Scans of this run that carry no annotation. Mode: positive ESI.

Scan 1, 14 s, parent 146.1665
-----
    72.0790 6
    84.0829 24
    87.0469 7
    102.0558 5
    112.1137 10
    144.1024 100
-----

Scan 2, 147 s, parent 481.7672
-----
    70.0674 6
    129.1051 12
    136.0793 9
    141.0665 5
    173.1257 6
    216.1437 5
    237.0962 4
    385.2212 5
    479.1536 100
    480.1544 26
-----

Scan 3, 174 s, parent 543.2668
-----
    70.0670 18
    110.0723 33
    171.1500 4
    182.0815 4
    195.0887 12
    237.1364 6
    279.1342 100
    280.1377 17
    324.1310 9
    336.2032 20
    337.2070 4
    393.2244 5
    439.1570 22
    440.1606 5
    482.2011 5
    510.1930 14
    522.2681 5
-----

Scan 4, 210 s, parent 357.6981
-----
    84.0821 49
    86.0982 87
    87.0426 43
    89.0601 52
    99.0445 49
    120.0811 67
    129.1015 100
    133.0867 52
    199.1810 54
    216.1213 42
    240.1412 36
    261.1317 55
    303.1389 88
    305.1566 80
    314.1396 54
    331.1647 57
    347.1682 44
    349.1834 46
-----

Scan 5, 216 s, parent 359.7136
-----
    84.0820 13
    89.0610 100
    124.0785 15
    131.0733 13
    133.0852 64
    163.0266 11
    177.1110 39
    183.0793 12
    189.0452 27
    207.0555 16
    211.1185 11
    231.1231 9
    233.0666 22
    234.0709 9
    251.0823 15
    277.0967 18
    324.1252 10
    337.1707 19
-----

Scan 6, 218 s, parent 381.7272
-----
    73.0299 6
    87.0458 11
    89.0610 100
    102.0684 8
    124.0828 7
    133.0866 69
    134.0903 6
    144.0789 13
    177.1124 38
    189.0448 7
    196.0852 9
    221.1392 8
    233.0704 15
    240.1119 7
    251.0821 7
    277.0974 7
    321.1231 7
    359.1853 9
-----

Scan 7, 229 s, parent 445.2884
-----
    87.0453 7
    89.0611 86
    90.0645 5
    102.0681 9
    124.0819 9
    131.0712 5
    133.0865 100
    134.0908 5
    144.0779 15
    155.0982 5
    166.0919 9
    175.0980 4
    177.1127 46
    178.1166 4
    188.1036 4
    221.1389 9
    287.1466 4
    435.2251 4
-----

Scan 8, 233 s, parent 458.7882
-----
    73.0302 11
    80.0558 13
    86.0975 4
    87.0453 11
    89.0609 100
    102.0683 18
    124.0826 11
    131.0717 5
    133.0868 99
    134.0902 7
    144.0785 12
    146.0945 8
    166.0895 4
    177.1133 40
    221.1394 8
    331.1699 4
    414.3015 27
    415.3051 7
-----

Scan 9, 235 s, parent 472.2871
-----
    73.0299 15
    80.0560 15
    87.0457 12
    89.0610 93
    90.0646 6
    102.0687 30
    111.0722 5
    124.0807 27
    133.0867 100
    134.0903 9
    146.0935 4
    166.0872 6
    177.1129 28
    178.1142 4
    344.1691 6
    345.1806 58
    346.1839 10
    470.2650 24
-----

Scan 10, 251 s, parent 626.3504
-----
    89.0615 19
    102.0680 6
    124.0809 6
    133.0866 33
    144.0776 6
    166.0920 4
    177.1128 14
    466.2346 19
    467.2386 14
    468.2476 12
    478.9888 4
    541.0096 8
    559.0237 4
    591.3174 8
    593.3358 5
    623.0311 88
    624.0340 25
    626.3484 100
-----

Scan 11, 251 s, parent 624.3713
-----
    477.9894 4
    540.0058 11
    558.0176 3
    622.0282 100
-----

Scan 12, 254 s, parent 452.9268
-----
    80.0561 13
    89.0612 56
    120.0799 16
    124.0809 15
    133.0875 100
    144.0768 27
    166.0896 27
    177.1126 49
    178.1177 16
    196.0856 13
    221.1355 11
    233.0713 11
    251.0844 14
    287.1469 11
    391.1993 11
    437.2393 12
-----

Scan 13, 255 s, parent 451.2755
-----
    89.0614 18
    102.0694 8
    124.0828 7
    128.0707 20
    129.0751 4
    133.0873 32
    134.0903 3
    144.0771 9
    146.0948 4
    177.1123 16
    273.2230 5
    430.3310 100
    431.3339 61
    432.3389 10
    437.2320 4
    449.2891 5
-----

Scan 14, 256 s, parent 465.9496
-----
    73.0284 4
    89.0605 21
    102.0672 6
    110.0702 4
    129.1043 8
    133.0863 50
    144.0775 17
    166.0898 7
    177.1134 19
    178.1188 5
    188.1037 4
    233.0713 5
    262.1225 4
    299.1369 11
    345.1459 100
    346.1490 6
    349.1882 6
    429.2617 6
-----

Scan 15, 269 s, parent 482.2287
-----
    129.1019 10
    152.0717 9
    180.1031 9
    193.0947 10
    270.1408 9
    271.1487 20
    299.1379 16
    329.1475 10
    330.1569 21
    331.1639 17
    358.1512 83
    359.1573 100
    360.1589 23
    380.3303 13
    381.3336 23
    382.3480 11
    399.3472 13
    479.2950 9
-----

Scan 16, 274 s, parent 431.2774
-----
    109.1009 1
    112.0759 6
    124.1128 2
    131.0872 1
    145.0704 2
    161.1315 2
    214.1646 2
    273.2215 2
    355.2621 5
    356.2657 4
    357.2684 6
    373.2734 2
    411.2216 3
    412.2292 2
    414.3371 39
    415.3400 7
    429.2312 5
    431.2755 100
-----

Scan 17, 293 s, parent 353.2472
-----
    143.0858 90
    145.1020 96
    157.1020 59
    169.1016 53
    183.1159 61
    185.1337 54
    197.1317 41
    199.1471 45
    209.1326 61
    225.1638 67
    227.1425 43
    235.1485 100
    245.1543 62
    253.1585 61
    271.1710 56
    297.1855 70
    335.2370 41
    353.2445 56
-----

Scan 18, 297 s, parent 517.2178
-----
    135.1197 4
    142.9388 100
    144.9332 7
    357.2737 5
    397.2772 5
    447.2966 6
    464.2821 11
    481.2541 6
    517.2233 23
-----

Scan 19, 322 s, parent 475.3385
-----
    80.9487 8
    82.9483 3
    392.2024 4
    395.2248 24
    396.2297 11
    413.2368 24
    414.2364 7
    431.2489 31
    432.2479 7
    449.2556 21
    450.2610 5
    452.2157 3
    467.2661 19
    468.2727 4
    472.2941 9
    473.2593 3
    473.3116 10
    475.3367 100
-----

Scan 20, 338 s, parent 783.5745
-----
    145.1016 3
    215.1795 3
    309.2578 53
    310.2611 13
    327.2687 3
    337.2522 20
    338.2563 5
    355.2630 82
    356.2664 22
    357.2774 14
    373.2733 100
    374.2768 27
    375.2821 4
    391.2837 45
    392.2871 13
-----

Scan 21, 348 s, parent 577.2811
-----
    142.9393 21
    311.1265 100
    312.1298 17
    313.1252 4
    329.1337 4
-----

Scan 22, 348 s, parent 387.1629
-----
    136.9221 100
    147.1188 4
    154.9328 58
    172.9441 26
    190.9534 14
    192.8804 5
    243.1652 5
    305.1078 19
    306.1115 3
    323.1197 20
    324.1197 4
    341.1314 25
    359.1457 8
-----

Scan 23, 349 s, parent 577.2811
-----
    142.9392 25
    259.2060 3
    311.1261 100
    312.1296 16
    313.1223 5
    329.1383 3
-----

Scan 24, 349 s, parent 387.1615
-----
    136.9219 100
    138.9192 7
    154.9323 72
    172.9438 40
    190.9525 18
    192.8797 4
    305.1099 27
    306.1140 4
    323.1187 16
    341.1304 42
    359.1418 12
-----

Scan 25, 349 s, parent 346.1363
-----
    120.9267 3
    136.9224 100
    138.9192 7
    154.9325 69
    156.9271 3
    172.9431 42
    190.9528 14
    225.1512 3
    243.1639 10
    305.1108 8
    323.1192 7
    341.1331 4
-----

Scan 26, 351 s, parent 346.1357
-----
    136.9224 100
    138.9182 5
    154.9329 50
    172.9431 32
    190.9531 11
    208.9642 4
    261.1726 5
    305.1050 7
    323.1198 7
    341.1315 4
-----

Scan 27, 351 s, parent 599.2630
-----
    142.9384 20
    311.1262 100
    312.1292 19
    313.1236 13
    599.2623 8
-----

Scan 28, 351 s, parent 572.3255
-----
    120.9575 48
    136.9208 5
    138.9673 5
    142.9398 38
    155.0162 4
    177.1140 3
    289.1437 72
    290.1461 8
    311.1265 100
    311.2541 4
    329.1371 5
    482.2673 4
    522.3082 27
    522.8049 7
    523.3103 4
    526.3016 3
    570.2697 4
    570.3615 4
-----

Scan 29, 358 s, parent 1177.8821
-----
    339.2683 6
    357.2787 100
    358.2820 26
    359.2849 3
    375.2888 18
    376.2923 5
    785.5898 14
    786.5933 8
-----

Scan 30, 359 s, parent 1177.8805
-----
    339.2682 6
    357.2785 100
    358.2818 26
    359.2845 3
    375.2889 17
    376.2922 4
    785.5895 12
    786.5929 6
-----

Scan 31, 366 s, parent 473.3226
-----
    165.0889 6
    220.8718 6
    311.2586 8
    431.2136 20
    473.3212 100
-----

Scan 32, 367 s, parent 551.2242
-----
    89.0600 15
    121.0650 6
    133.0855 16
    147.0808 2
    165.0911 7
    177.1124 7
    205.1589 12
    209.1170 3
    233.1892 5
    249.1866 9
    277.2179 7
    359.2027 5
    360.2094 3
    423.1867 3
    431.2781 4
    471.2562 2
    471.3387 3
    551.2256 100
-----

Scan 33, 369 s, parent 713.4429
-----
    133.0858 1
    713.4427 100
-----

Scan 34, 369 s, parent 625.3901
-----
    477.9881 4
    540.0049 11
    558.0154 4
    622.0272 85
    623.0297 22
    625.3902 100
-----

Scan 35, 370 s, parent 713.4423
-----
    133.0867 1
    713.4421 100
-----

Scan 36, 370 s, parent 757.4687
-----
    133.0859 1
    177.1120 1
    757.4684 100
-----

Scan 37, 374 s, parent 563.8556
-----
    89.0608 58
    124.0813 10
    133.0863 100
    144.0773 24
    147.0805 22
    155.0997 10
    166.0900 21
    177.1123 47
    191.1068 11
    221.1384 14
    349.1830 13
    393.2087 20
    437.2357 24
    481.2616 32
    495.2544 11
    525.2877 34
    526.2900 10
    539.2812 18
-----

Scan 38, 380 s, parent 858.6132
-----
    316.1857 100
    317.1889 17
    757.4693 4
    758.4722 10
    759.4736 3
-----

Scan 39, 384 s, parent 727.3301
-----
    133.0846 2
    216.0620 2
    277.2147 4
    282.2794 2
    313.2734 38
    314.2768 8
    315.2804 1
    316.1854 5
    393.2390 5
    436.2831 6
    437.2866 2
    454.2896 16
    455.2966 5
    603.3651 2
    626.4057 2
    627.3947 2
    676.3950 2
    727.3298 100
-----

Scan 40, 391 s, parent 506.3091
-----
    85.1012 2
    133.0851 2
    184.0606 2
    195.0022 14
    311.1267 3
    313.2769 7
    337.2703 2
    456.2703 6
    457.2733 4
    488.2946 2
    504.3143 2
    506.3086 100
-----

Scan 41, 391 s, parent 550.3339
-----
    277.2178 2
    500.2950 3
    500.7952 4
    535.3156 3
    550.3326 100
-----

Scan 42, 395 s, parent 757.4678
-----
    133.0862 1
    277.2158 1
    278.2191 1
    754.5193 1
    757.4683 100
-----

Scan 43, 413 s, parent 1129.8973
-----
    195.1382 4
    249.1852 3
    323.2738 5
    341.2835 14
    342.2882 4
    359.2944 100
    360.2976 27
    361.3010 3
-----

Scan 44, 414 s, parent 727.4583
-----
    726.4581 1
    727.4586 100
-----

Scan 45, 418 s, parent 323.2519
-----
    86.0071 1
    105.0697 1
    113.0172 25
    114.0239 6
    115.0130 1
    115.0317 2
    127.0330 11
    128.0408 2
    129.0291 1
    141.0470 2
    155.0646 2
    161.1323 1
    169.0827 2
    170.0899 1
    183.0956 1
    239.1567 2
    264.2707 2
    323.2514 100
-----

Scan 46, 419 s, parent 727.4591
-----
    133.0850 1
    727.4587 100
-----

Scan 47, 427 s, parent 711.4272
-----
    133.0877 2
    165.0921 1
    221.1374 1
    233.1910 1
    277.2166 2
    278.2169 1
    345.2357 1
    708.4297 1
    708.4755 1
    709.4828 1
    711.4267 100
-----

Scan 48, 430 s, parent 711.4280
-----
    89.0597 2
    165.0923 1
    177.1091 2
    233.1921 2
    277.2176 5
    278.2143 1
    708.4611 6
    709.4742 3
    711.4252 100
-----

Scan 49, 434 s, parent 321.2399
-----
    321.2384 100
-----

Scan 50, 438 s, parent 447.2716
-----
    165.0911 18
    166.1005 1
    213.0723 2
    335.1494 2
    445.2693 2
    447.2702 100
-----

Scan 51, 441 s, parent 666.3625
-----
    121.0647 2
    130.0333 1
    165.0910 2
    193.0887 2
    225.1141 1
    233.1886 2
    277.2152 3
    322.2443 1
    490.3330 1
    607.3816 2
    663.4229 4
    664.4554 2
    666.3641 100
-----

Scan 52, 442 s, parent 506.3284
-----
    208.0439 12
    488.3182 100
    489.3222 35
    490.3208 9
-----

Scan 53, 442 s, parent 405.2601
-----
    129.0173 5
    138.9994 3
    293.1346 4
    403.2449 18
    405.2597 100
-----

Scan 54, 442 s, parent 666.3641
-----
    89.0600 3
    133.0885 5
    144.0791 3
    165.0900 3
    209.1197 3
    233.1909 5
    277.2181 6
    607.3838 4
    663.4267 12
    664.3947 5
    664.4474 5
    666.3665 100
-----

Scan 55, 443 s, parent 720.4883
-----
    101.0607 100
    102.0633 10
    145.0856 6
    147.0797 6
    165.0903 9
    193.0882 10
    211.1301 4
    233.1339 7
    233.1902 24
    234.1913 4
    259.2070 4
    277.2156 28
    278.2204 5
    321.2415 5
    664.3362 5
    665.3531 9
    703.4594 4
    720.4872 65
-----

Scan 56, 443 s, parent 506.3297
-----
    208.0427 14
    488.3187 100
    489.3219 34
    490.3226 10
-----

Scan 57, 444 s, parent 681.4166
-----
    177.1121 1
    193.0849 1
    194.1343 1
    576.3305 1
    621.3134 1
    678.4753 1
    679.3051 1
    681.4169 100
-----

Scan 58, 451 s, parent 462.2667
-----
    181.0305 3
    208.0440 47
    209.0473 7
    416.2565 3
    444.2564 79
    445.2587 25
    446.2577 5
    462.2670 100
-----

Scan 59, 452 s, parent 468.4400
-----
    84.0823 6
    95.0858 7
    102.0911 10
    123.1158 5
    129.0667 4
    151.0713 4
    311.2960 72
    312.2999 21
    328.3206 17
    329.3205 5
    368.3515 100
    369.3541 36
    370.3540 4
    412.3813 7
    447.2642 7
    468.4391 79
-----

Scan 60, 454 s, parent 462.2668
-----
    109.0984 2
    132.0651 3
    165.0962 2
    181.0290 3
    208.0437 31
    209.0276 2
    209.0506 6
    210.0303 2
    222.0777 2
    310.3227 3
    416.2632 5
    444.2559 62
    445.2592 19
    446.2488 4
    460.2885 2
    462.2680 100
-----

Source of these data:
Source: Homo sapiens
Acquired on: maXis
Preparation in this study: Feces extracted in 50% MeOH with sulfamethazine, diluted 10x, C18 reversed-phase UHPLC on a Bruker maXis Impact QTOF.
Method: C18 RP-UHPLC, Bruker maXis Impact
Extract: 50% methanol
Treatment: with buffer
Material: feces
Clinical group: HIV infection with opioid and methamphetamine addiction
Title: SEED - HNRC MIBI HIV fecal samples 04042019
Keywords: CMI, SEED, HIV, fecal, Human
Repository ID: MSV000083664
